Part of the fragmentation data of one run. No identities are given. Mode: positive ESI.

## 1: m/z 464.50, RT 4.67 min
high (> 40 %) | 177.040 179.037 285.049
mid (10–40 %) | 71.034 88.061 181.038 230.042 230.052 232.038 232.048 234.038 283.044 287.036 336.052 338.046 340.043 342.043 391.043

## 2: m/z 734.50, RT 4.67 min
high (> 40 %) | 336.052 338.046 340.043 391.049 393.046 444.053 446.050
mid (10–40 %) | 283.047 285.044 287.040 342.041 389.054 395.045 442.055 448.045 497.055 499.054 501.050

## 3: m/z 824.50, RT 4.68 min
high (> 40 %) | 444.053 446.053 497.061 499.057 501.057 552.059
mid (10–40 %) | 338.048 391.055 393.043 448.048 495.063 503.041 550.052 551.058 554.052 605.054 605.067 607.061

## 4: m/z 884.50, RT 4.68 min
high (> 40 %) | 446.047 446.059 501.050 551.055 551.065 552.059 552.065 553.040 553.053 554.049 554.056 554.062 555.052 605.054 605.064 606.053 606.060 607.057

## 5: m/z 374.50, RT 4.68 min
high (> 40 %) | 71.036 88.063 177.040 179.037
mid (10–40 %) | 73.032 90.059 105.090 124.038 179.052 181.038 230.042 232.040 283.049 285.042 287.041 338.043 338.059 340.053

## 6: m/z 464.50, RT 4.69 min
high (> 40 %) | 177.040 179.039 285.046
mid (10–40 %) | 71.036 88.063 181.034 194.069 230.042 232.038 234.036 283.047 287.045 336.052 338.046 340.040 342.038
low (≤ 10 %) | 196.065 393.049

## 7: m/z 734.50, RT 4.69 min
high (> 40 %) | 336.049 338.048 340.043 391.049 393.046 444.054 446.050
mid (10–40 %) | 283.047 285.044 287.041 342.041 389.052 395.043 442.056 448.048 497.055 499.051 501.051

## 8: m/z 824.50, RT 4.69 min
high (> 40 %) | 444.054 446.050 448.046 497.058 499.054 501.054
mid (10–40 %) | 338.046 340.040 391.049 393.052 442.058 495.054 503.045 550.066 551.059 552.049 554.063 605.064

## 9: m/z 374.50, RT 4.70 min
high (> 40 %) | 71.034 71.037 88.063 177.041 179.037
mid (10–40 %) | 73.032 73.035 88.067 90.058 90.061 105.086 181.032 181.036 181.044 283.045 285.044 285.051 338.051

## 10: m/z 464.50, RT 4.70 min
high (> 40 %) | 177.042 179.037
mid (10–40 %) | 71.036 88.063 181.036 230.046 232.042 234.038 283.045 285.047 287.043 336.052 338.051 340.043 342.033
low (≤ 10 %) | 196.067 342.052 391.047

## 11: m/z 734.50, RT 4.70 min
high (> 40 %) | 336.052 338.049 340.046 342.044 391.052 393.049 444.054 446.051
mid (10–40 %) | 283.047 285.044 287.043 389.052 389.058 395.046 448.049 497.055 499.051 501.051

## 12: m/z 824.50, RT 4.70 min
high (> 40 %) | 338.049 393.052 444.054 446.048 448.049 497.065 499.058 501.051 503.039 552.056
mid (10–40 %) | 340.046 391.052 391.064 503.052 550.060 551.059 554.053 605.061

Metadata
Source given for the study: Water
Study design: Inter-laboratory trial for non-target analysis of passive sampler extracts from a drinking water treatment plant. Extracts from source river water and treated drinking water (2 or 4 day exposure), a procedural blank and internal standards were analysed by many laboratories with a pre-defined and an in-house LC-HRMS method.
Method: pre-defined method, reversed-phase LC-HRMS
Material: drinking water passive sampler extract
Tags: Network
